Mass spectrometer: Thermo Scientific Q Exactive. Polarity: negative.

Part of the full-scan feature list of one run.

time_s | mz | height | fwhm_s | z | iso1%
428 | 219.037 | 2.7e6 | 12 | - | -
428 | 142.999 | 2.7e6 | 9 | - | -
428 | 159.030 | 1.6e6 | 13 | - | -
428 | 226.997 | 9.8e6 | 13 | 1 | 6
428 | 129.019 | 4.4e6 | 14 | - | -
428 | 134.895 | 3.3e6 | 20 | - | -
428 | 96.970 | 3.9e6 | 25 | - | -
428 | 208.986 | 2.6e6 | 14 | 1 | 7
430 | 255.233 | 3.6e6 | 84 | - | -
430 | 283.264 | 3.2e6 | 83 | - | -
430 | 306.058 | 1.6e6 | 13 | - | -
430 | 115.040 | 1.9e6 | 29 | - | -
433 | 142.999 | 1.7e6 | 2 | - | -
434 | 254.080 | 2.4e6 | 37 | - | -
434 | 254.016 | 1.8e6 | 100 | 1 | 8
437 | 121.030 | 3.4e6 | 608 | - | -
437 | 100.023 | 1.7e6 | 21 | - | -
440 | 326.111 | 2.1e6 | 19 | - | -
442 | 89.024 | 5.6e6 | 36 | 1 | 4
448 | 103.040 | 4.5e6 | 28 | - | -
450 | 157.037 | 1.9e6 | 18 | - | -
456 | 217.003 | 5.7e6 | 47 | 1 | 7
459 | 218.103 | 1.3e7 | 38 | - | -
459 | 281.099 | 3.0e6 | 32 | - | -
476 | 128.035 | 3.9e6 | 19 | 1 | 6
476 | 337.045 | 2.0e6 | 15 | 1 | 11
476 | 237.092 | 7.6e6 | 15 | 1 | 9
477 | 117.019 | 2.3e6 | 21 | 1 | 5
479 | 134.895 | 3.9e6 | 18 | - | -
482 | 94.981 | 4.1e6 | 68 | - | -
490 | 131.035 | 5.5e6 | 18 | 1 | 6
493 | 582.200 | 2.6e6 | 15 | 1 | 34
510 | 203.083 | 1.7e7 | 23 | - | -
512 | 204.086 | 2.0e6 | 23 | 1 | 5
518 | 164.072 | 8.7e7 | 28 | 1 | 10
518 | 246.075 | 1.7e6 | 27 | - | -
518 | 147.045 | 2.2e6 | 26 | 1 | 11
524 | 130.135 | 1.6e6 | 3 | - | -
530 | 130.134 | 2.0e6 | 3 | - | -
532 | 130.039 | 2.2e6 | 3 | - | -
533 | 130.135 | 2.5e6 | 5 | - | -
534 | 130.040 | 2.5e6 | 3 | - | -
538 | 130.039 | 3.1e6 | 5 | - | -
542 | 130.087 | 2.3e8 | 52 | 1 | 7
544 | 212.091 | 3.8e6 | 53 | - | -
545 | 130.040 | 3.0e6 | 4 | - | -
546 | 130.135 | 3.0e6 | 6 | - | -
549 | 130.040 | 2.7e6 | 4 | 1 | 7
549 | 130.135 | 2.8e6 | 4 | - | -
553 | 130.041 | 2.2e6 | 2 | - | -
554 | 130.135 | 2.3e6 | 4 | 1 | 7
558 | 130.135 | 2.2e6 | 6 | 1 | 7
558 | 128.036 | 1.7e6 | 20 | - | -
560 | 130.039 | 2.0e6 | 4 | 1 | 6
565 | 130.040 | 2.3e6 | 5 | - | -
568 | 130.040 | 2.3e6 | 3 | 1 | 6
570 | 130.135 | 2.2e6 | 9 | 1 | 7
570 | 146.966 | 6.1e6 | 152 | - | -
571 | 130.135 | 2.1e6 | 7 | - | -
573 | 130.040 | 1.9e6 | 9 | 1 | 7
583 | 105.989 | 2.0e6 | 67 | - | -
586 | 141.017 | 2.9e7 | 172 | - | -
590 | 217.003 | 8.1e6 | 45 | 1 | 7
596 | 174.992 | 1.8e6 | 32 | 1 | 4
596 | 128.035 | 3.2e6 | 6 | 1 | 6
599 | 237.092 | 1.4e7 | 7 | 1 | 8
599 | 99.006 | 2.0e6 | 60 | - | -
599 | 305.045 | 8.1e6 | 7 | 1 | 10
600 | 165.019 | 3.8e6 | 6 | 1 | 10
600 | 201.041 | 2.7e6 | 6 | 1 | 8
600 | 187.025 | 1.7e6 | 6 | 1 | 8
600 | 187.098 | 1.6e6 | 6 | 1 | 10
601 | 173.082 | 2.7e6 | 7 | 1 | 9
603 | 176.093 | 3.4e6 | 18 | 1 | 8
604 | 159.066 | 5.4e6 | 7 | 1 | 8
609 | 145.014 | 1.9e7 | 13 | 1 | 6
609 | 101.024 | 3.9e6 | 14 | 1 | 5
609 | 148.044 | 9.1e6 | 40 | 1 | 6
609 | 348.087 | 2.3e6 | 9 | 1 | 12
609 | 115.004 | 6.5e6 | 6 | 1 | 5
611 | 161.046 | 1.6e7 | 7 | 1 | 7
614 | 124.007 | 5.8e7 | 6 | 1 | 0
616 | 131.035 | 5.4e6 | 8 | 1 | 6
617 | 180.067 | 3.9e7 | 21 | 1 | 10
623 | 146.966 | 5.1e6 | 30 | - | -
623 | 245.043 | 8.0e6 | 9 | 1 | 7
628 | 173.046 | 2.0e6 | 10 | 1 | 8
631 | 161.046 | 1.8e7 | 10 | 1 | 7
631 | 145.051 | 2.3e6 | 12 | 1 | 7
643 | 117.075 | 5.6e6 | 32 | 1 | 2
644 | 116.072 | 9.8e7 | 33 | - | -
645 | 251.071 | 4.6e6 | 8 | 1 | 8
647 | 188.056 | 4.0e6 | 8 | 1 | 8
648 | 131.035 | 1.5e7 | 11 | 1 | 6
651 | 117.019 | 8.8e6 | 10 | 1 | 5
654 | 302.156 | 2.4e6 | 26 | - | -
672 | 195.051 | 1.7e7 | 37 | 1 | 7
674 | 251.071 | 5.3e6 | 8 | 1 | 8
677 | 188.056 | 5.1e6 | 8 | 1 | 8
678 | 247.069 | 2.3e6 | 50 | - | -
679 | 244.094 | 4.7e6 | 35 | - | -
679 | 185.076 | 1.1e8 | 36 | 1 | 0
679 | 245.098 | 6.0e7 | 35 | 1 | 2
679 | 248.072 | 2.8e7 | 52 | - | -
679 | 371.160 | 1.2e7 | 30 | - | -
679 | 149.055 | 5.4e6 | 37 | - | -
679 | 370.157 | 2.0e6 | 29 | - | -
679 | 327.101 | 1.8e6 | 39 | 1 | 6
679 | 92.035 | 1.7e7 | 37 | - | -
679 | 73.029 | 1.7e6 | 22 | - | -
680 | 167.066 | 9.7e6 | 37 | - | -
680 | 105.038 | 6.0e6 | 37 | 1 | 11
681 | 74.024 | 9.5e6 | 37 | - | -
681 | 123.048 | 8.8e6 | 36 | - | -
682 | 154.062 | 1.8e6 | 35 | - | -
684 | 379.146 | 1.3e7 | 36 | 1 | 1
684 | 118.041 | 1.3e7 | 36 | - | -
684 | 184.073 | 8.6e6 | 36 | - | -
685 | 378.150 | 2.5e6 | 34 | - | -
685 | 136.052 | 2.3e6 | 34 | - | -
686 | 117.019 | 1.6e7 | 13 | 1 | 5
688 | 221.053 | 4.0e7 | 34 | 1 | 0
688 | 220.050 | 3.3e6 | 31 | - | -
707 | 103.004 | 9.8e6 | 14 | 1 | 4
720 | 146.966 | 3.1e6 | 56 | - | -
726 | 99.006 | 1.8e6 | 127 | - | -
729 | 114.936 | 1.9e6 | 12 | - | -
734 | 114.936 | 2.5e6 | 7 | - | -
750 | 114.936 | 3.4e6 | 30 | 1 | 3
751 | 123.902 | 6.9e6 | 51 | - | -
751 | 125.900 | 5.1e6 | 23 | - | -
767 | 147.049 | 1.9e6 | 10 | 1 | 2
767 | 164.039 | 1.7e6 | 16 | - | -
768 | 146.046 | 3.2e7 | 10 | - | -
768 | 128.035 | 2.6e6 | 11 | 1 | 6
768 | 102.056 | 2.9e6 | 11 | 1 | 5
768 | 288.121 | 1.6e6 | 9 | - | -
770 | 328.059 | 2.1e6 | 24 | 1 | 10
770 | 306.077 | 4.9e7 | 18 | 1 | 11
774 | 147.030 | 7.4e6 | 43 | - | -
774 | 133.014 | 3.2e7 | 35 | 1 | 5
774 | 219.563 | 1.6e6 | 6 | 1 | 3
775 | 115.004 | 1.8e6 | 34 | - | -
777 | 236.988 | 1.9e6 | 6 | - | -
777 | 118.051 | 2.7e7 | 22 | 1 | 5
778 | 404.044 | 3.1e6 | 8 | 1 | 11
778 | 114.936 | 2.1e6 | 3 | - | -
779 | 134.895 | 2.0e7 | 1 | - | -
779 | 136.892 | 6.7e6 | 1 | - | -
779 | 135.895 | 2.3e6 | 2 | - | -
779 | 132.868 | 1.8e6 | 1 | - | -
779 | 606.075 | 5.2e6 | 8 | 1 | 20
780 | 96.960 | 9.5e7 | 6 | 1 | 0
780 | 194.928 | 1.1e7 | 4 | - | -
780 | 114.936 | 2.2e6 | 4 | - | -
784 | 173.009 | 3.4e6 | 10 | 1 | 7
787 | 175.025 | 2.6e6 | 10 | 1 | 7
787 | 114.936 | 2.1e6 | 20 | - | -
789 | 145.062 | 3.0e7 | 13 | 1 | 5
789 | 565.048 | 8.3e6 | 8 | 1 | 18
789 | 116.929 | 2.5e6 | 46 | - | -
791 | 304.115 | 3.5e6 | 10 | 1 | 12
792 | 74.025 | 7.5e6 | 17 | 1 | 2
795 | 346.056 | 2.9e6 | 13 | 1 | 11
799 | 104.035 | 1.2e7 | 17 | - | -
801 | 214.049 | 2.4e7 | 8 | 1 | 5
801 | 579.028 | 2.8e6 | 8 | 1 | 18
804 | 316.117 | 1.0e7 | 8 | 1 | 11
804 | 662.103 | 5.3e6 | 10 | 1 | 26
804 | 337.083 | 2.3e6 | 8 | 1 | 10
804 | 242.080 | 2.2e6 | 8 | 1 | 8
804 | 166.015 | 2.0e6 | 17 | 1 | 7
806 | 174.088 | 3.0e6 | 12 | 1 | 7
806 | 131.083 | 1.9e6 | 12 | 1 | 5
806 | 132.030 | 1.7e6 | 23 | 1 | 4
807 | 426.023 | 3.3e6 | 23 | 1 | 11
809 | 273.002 | 2.0e6 | 12 | 1 | 7
811 | 667.065 | 3.1e7 | 8 | 1 | 30
811 | 333.029 | 1.4e7 | 8 | 2 | 24
811 | 611.146 | 7.9e6 | 8 | 1 | 26
811 | 334.027 | 6.5e6 | 8 | 2 | 29
811 | 670.063 | 4.4e6 | 8 | - | -
811 | 671.058 | 2.9e6 | 8 | 1 | 24
811 | 305.069 | 2.4e6 | 10 | 2 | 24
814 | 217.003 | 3.1e6 | 69 | 1 | 7
816 | 505.989 | 7.3e6 | 17 | 1 | 11
817 | 191.020 | 1.6e7 | 10 | 1 | 7
817 | 134.895 | 7.1e6 | 7 | - | -
817 | 136.892 | 2.1e6 | 7 | - | -
819 | 196.895 | 7.3e6 | 38 | - | -
819 | 97.000 | 1.8e6 | 5 | - | -
821 | 239.077 | 5.1e6 | 10 | 1 | 9
821 | 179.056 | 4.2e6 | 10 | 1 | 7
821 | 96.961 | 4.1e6 | 34 | - | -
824 | 216.929 | 4.6e6 | 24 | - | -
824 | 97.000 | 4.3e6 | 8 | - | -
824 | 174.947 | 3.6e6 | 74 | - | -
826 | 96.970 | 2.6e8 | 24 | 1 | 0
826 | 194.947 | 6.3e7 | 17 | 1 | 0
826 | 78.959 | 4.0e7 | 22 | 1 | 0
826 | 176.936 | 2.4e7 | 17 | 1 | 0
826 | 292.924 | 1.9e7 | 15 | 1 | 1
826 | 390.901 | 3.8e6 | 15 | - | -
826 | 156.991 | 2.5e6 | 27 | - | -
827 | 178.973 | 5.0e6 | 48 | 1 | 3
827 | 314.906 | 2.5e6 | 17 | - | -
829 | 96.939 | 4.4e6 | 19 | - | -
829 | 97.001 | 3.7e6 | 9 | - | -
836 | 86.000 | 2.0e6 | 110 | - | -
838 | 97.000 | 3.3e6 | 10 | - | -
854 | 96.939 | 1.7e6 | 37 | - | -
867 | 168.043 | 8.6e6 | 39 | 1 | 5
867 | 280.036 | 4.5e6 | 34 | 1 | 5
868 | 242.080 | 2.4e7 | 37 | 1 | 8
902 | 134.895 | 1.9e6 | 1 | - | -
948 | 105.989 | 1.6e6 | 197 | - | -
1004 | 94.981 | 7.2e6 | 184 | - | -
1005 | 155.002 | 1.3e7 | 214 | - | -
1010 | 151.061 | 2.3e6 | 300 | - | -
1011 | 176.984 | 1.7e6 | 12 | 1 | 3
1011 | 121.031 | 1.6e6 | 103 | - | -
1012 | 126.905 | 1.6e6 | 9 | - | -
1013 | 178.973 | 1.1e7 | 22 | - | -
1013 | 204.971 | 3.1e6 | 10 | 1 | 4
1014 | 260.976 | 6.0e6 | 36 | 1 | 5
1014 | 286.974 | 2.5e6 | 10 | - | -
1015 | 146.966 | 4.3e6 | 4 | - | -
1015 | 141.071 | 7.2e6 | 1 | - | -
1015 | 130.087 | 2.0e6 | 17 | - | -
1016 | 282.958 | 5.2e6 | 67 | - | -
1016 | 246.981 | 1.0e7 | 17 | 1 | 6
1016 | 140.962 | 6.3e6 | 5 | - | -
1016 | 368.977 | 2.4e6 | 17 | 1 | 11
1017 | 119.017 | 2.8e6 | 2 | - | -
1017 | 140.952 | 2.9e6 | 5 | - | -
1018 | 116.973 | 1.7e6 | 3 | - | -
1019 | 99.006 | 2.1e7 | 69 | - | -
1019 | 78.959 | 1.8e6 | 3 | - | -
1019 | 131.083 | 2.0e6 | 19 | - | -
1020 | 143.991 | 3.7e6 | 13 | - | -
1020 | 116.973 | 2.1e6 | 2 | - | -
1020 | 142.996 | 4.9e6 | 68 | - | -
1020 | 94.981 | 2.7e6 | 9 | - | -
1020 | 450.980 | 1.8e6 | 22 | - | -
1020 | 181.009 | 2.7e7 | 66 | - | -
1020 | 179.038 | 8.7e6 | 12 | - | -
1021 | 140.963 | 1.2e7 | 3 | 1 | 4
1021 | 328.985 | 7.7e6 | 27 | - | -
1021 | 119.017 | 7.6e6 | 6 | - | -
1021 | 213.086 | 1.6e6 | 18 | - | -
1021 | 222.913 | 1.6e6 | 3 | 1 | 6
1022 | 141.070 | 1.2e7 | 4 | - | -
1022 | 140.953 | 4.3e6 | 7 | - | -
1022 | 223.127 | 1.8e6 | 4 | - | -
1023 | 364.961 | 4.0e6 | 60 | - | -
1023 | 116.973 | 2.1e6 | 2 | - | -
1023 | 532.983 | 1.6e6 | 27 | - | -
1023 | 141.071 | 1.2e7 | 3 | - | -
1023 | 141.081 | 4.4e6 | 1 | - | -
1023 | 119.017 | 5.9e6 | 2 | - | -
1023 | 140.961 | 2.2e6 | 1 | - | -
1024 | 141.080 | 4.6e6 | 1 | - | -
1024 | 140.952 | 4.4e6 | 2 | - | -
1025 | 140.963 | 1.3e7 | 6 | 1 | 5
1025 | 222.913 | 2.0e6 | 9 | - | -
1025 | 141.082 | 4.3e6 | 5 | - | -
1026 | 140.953 | 4.8e6 | 3 | - | -
1026 | 614.987 | 1.6e6 | 36 | - | -
1026 | 264.016 | 2.0e6 | 59 | - | -
1028 | 119.017 | 4.2e6 | 4 | - | -
1028 | 127.001 | 3.9e6 | 20 | - | -
1028 | 140.966 | 3.2e6 | 2 | - | -
1029 | 141.083 | 3.9e6 | 2 | - | -
1029 | 141.070 | 1.5e7 | 6 | - | -
1029 | 140.953 | 5.4e6 | 3 | - | -
1029 | 492.991 | 9.5e6 | 51 | - | -
1029 | 586.975 | 1.7e6 | 24 | 1 | 9
1030 | 410.988 | 9.7e6 | 55 | - | -
1030 | 140.966 | 5.5e6 | 2 | - | -
1031 | 263.013 | 2.9e7 | 60 | - | -
1031 | 141.081 | 5.6e6 | 7 | - | -
1031 | 140.953 | 5.1e6 | 2 | - | -
1032 | 140.964 | 1.4e7 | 1 | - | -
1032 | 635.015 | 1.6e6 | 45 | - | -
1033 | 553.012 | 3.3e6 | 49 | - | -
1033 | 446.964 | 2.9e6 | 55 | - | -
1033 | 116.973 | 2.2e6 | 39 | - | -
1034 | 141.083 | 4.5e6 | 2 | 1 | 7
1034 | 345.016 | 2.8e7 | 55 | - | -
1034 | 427.019 | 1.5e7 | 52 | - | -
1034 | 140.953 | 5.7e6 | 3 | - | -
1034 | 127.001 | 3.6e6 | 40 | - | -
1035 | 509.022 | 7.3e6 | 50 | - | -
1035 | 627.976 | 1.6e6 | 26 | - | -
1036 | 575.998 | 1.8e6 | 47 | - | -
1036 | 141.081 | 5.6e6 | 3 | - | -
1037 | 533.992 | 2.9e6 | 44 | - | -
1038 | 140.964 | 1.6e7 | 7 | - | -
1038 | 222.915 | 2.7e6 | 16 | - | -
1038 | 141.069 | 7.9e6 | 2 | - | -
1038 | 528.967 | 1.8e6 | 51 | - | -
1039 | 140.953 | 5.8e6 | 6 | 1 | 6
1039 | 304.855 | 2.4e6 | 14 | - | -
1039 | 668.977 | 1.6e6 | 28 | - | -
1040 | 141.068 | 3.6e6 | 2 | - | -
1041 | 428.023 | 2.0e6 | 46 | - | -
1041 | 574.994 | 1.3e7 | 48 | - | -
1041 | 346.019 | 2.7e6 | 54 | - | -
1042 | 658.001 | 2.1e6 | 43 | - | -
1044 | 141.082 | 5.7e6 | 3 | 1 | 5
1044 | 140.953 | 5.8e6 | 7 | - | -
1045 | 119.017 | 2.9e6 | 8 | - | -
1046 | 141.071 | 1.7e7 | 11 | 1 | 5
1046 | 223.127 | 2.9e6 | 12 | 1 | 5
1046 | 305.194 | 2.5e6 | 12 | - | -
1048 | 141.080 | 5.6e6 | 4 | 1 | 5
1050 | 604.014 | 2.5e6 | 25 | - | -
1051 | 140.963 | 1.7e7 | 6 | 1 | 4
1051 | 141.082 | 4.6e6 | 5 | - | -
1051 | 222.914 | 2.9e6 | 10 | 1 | 5
1051 | 304.854 | 2.6e6 | 10 | - | -
1051 | 140.953 | 6.0e6 | 8 | - | -
1051 | 96.970 | 5.2e6 | 11 | - | -
1052 | 591.025 | 2.3e6 | 48 | - | -
1052 | 656.997 | 1.2e7 | 44 | - | -
1052 | 739.000 | 9.7e6 | 43 | - | -
1052 | 821.003 | 7.4e6 | 39 | 1 | 24
1052 | 471.034 | 3.4e6 | 40 | - | -
1054 | 141.071 | 1.6e7 | 4 | - | -
1055 | 223.126 | 2.9e6 | 11 | - | -
1055 | 143.021 | 1.1e7 | 56 | - | -
1055 | 616.497 | 1.7e6 | 40 | - | -
1056 | 141.070 | 1.6e7 | 5 | 1 | 5
1056 | 141.081 | 5.7e6 | 5 | - | -
1056 | 305.193 | 2.6e6 | 11 | - | -
1056 | 727.020 | 2.5e6 | 28 | - | -
1057 | 140.966 | 4.9e6 | 2 | - | -
1058 | 141.082 | 4.3e6 | 2 | - | -
1058 | 119.017 | 2.6e6 | 5 | - | -
1059 | 140.953 | 5.8e6 | 8 | - | -
1060 | 551.032 | 6.1e7 | 39 | - | -
1060 | 388.030 | 2.2e7 | 44 | 1 | 21
1060 | 615.996 | 4.0e6 | 40 | - | -
1060 | 553.037 | 2.6e6 | 32 | - | -
1060 | 780.001 | 2.0e6 | 36 | - | -
1060 | 809.023 | 1.9e6 | 21 | - | -
1061 | 304.853 | 2.6e6 | 9 | - | -
1062 | 141.017 | 1.2e9 | 57 | 1 | 5
1062 | 222.913 | 3.0e6 | 8 | 1 | 5
1062 | 985.008 | 2.8e6 | 32 | - | -
1062 | 727.521 | 1.6e6 | 19 | - | -
1063 | 387.027 | 1.9e8 | 45 | - | -
1063 | 306.027 | 2.6e7 | 47 | - | -
1063 | 96.970 | 4.4e6 | 2 | - | -
1063 | 879.045 | 4.2e6 | 28 | 1 | 30
1063 | 697.999 | 3.3e6 | 39 | - | -
1063 | 686.018 | 3.2e6 | 24 | - | -
1063 | 798.045 | 2.2e6 | 30 | - | -
1063 | 740.003 | 2.2e6 | 42 | 1 | 21
1063 | 961.047 | 1.7e6 | 16 | - | -
1063 | 470.033 | 1.4e7 | 42 | - | -
1063 | 716.042 | 4.6e6 | 31 | - | -
1065 | 96.970 | 4.3e6 | 2 | - | -
1065 | 141.071 | 1.6e7 | 6 | 1 | 5
1065 | 469.029 | 1.0e8 | 43 | - | -
1065 | 633.036 | 3.5e7 | 37 | 1 | 19
1065 | 715.039 | 2.2e7 | 31 | - | -
1065 | 552.036 | 9.7e6 | 37 | - | -
1065 | 797.042 | 8.5e6 | 30 | - | -
1065 | 307.028 | 5.2e6 | 47 | - | -
1065 | 903.006 | 4.7e6 | 38 | - | -
1065 | 645.017 | 3.1e6 | 31 | - | -
1065 | 768.021 | 2.3e6 | 19 | - | -
1065 | 387.270 | 1.6e6 | 5 | - | -
1065 | 224.023 | 1.9e7 | 52 | - | -
1065 | 141.082 | 5.4e6 | 1 | - | -
1065 | 140.966 | 4.9e6 | 1 | - | -
1066 | 305.023 | 3.0e8 | 47 | - | -
1066 | 223.020 | 2.8e8 | 52 | - | -
1066 | 141.082 | 5.3e6 | 1 | 1 | 6
1066 | 225.024 | 3.5e6 | 51 | - | -
1067 | 635.041 | 1.6e6 | 31 | - | -
1067 | 140.963 | 1.6e7 | 7 | 1 | 4
1067 | 141.082 | 4.9e6 | 1 | 1 | 6
1067 | 568.010 | 2.7e6 | 19 | 1 | 51
1068 | 813.016 | 3.3e6 | 16 | 1 | 28
1068 | 836.978 | 2.8e6 | 13 | 1 | 30
1068 | 918.981 | 1.9e6 | 19 | 1 | 32
1068 | 649.010 | 1.0e7 | 21 | 1 | 23
1068 | 731.013 | 6.3e6 | 21 | 1 | 24
1068 | 895.019 | 1.7e6 | 12 | 1 | 27
1068 | 623.983 | 1.6e6 | 28 | - | -
1068 | 567.007 | 1.8e7 | 17 | - | -
1068 | 140.953 | 5.5e6 | 6 | - | -
1068 | 754.974 | 4.1e6 | 7 | 1 | 23
1068 | 486.007 | 3.9e6 | 9 | - | -
1068 | 746.987 | 3.0e6 | 8 | - | -
1069 | 487.003 | 2.0e6 | 6 | - | -
1069 | 403.000 | 4.2e7 | 6 | 1 | 10
1069 | 485.003 | 2.6e7 | 13 | - | -
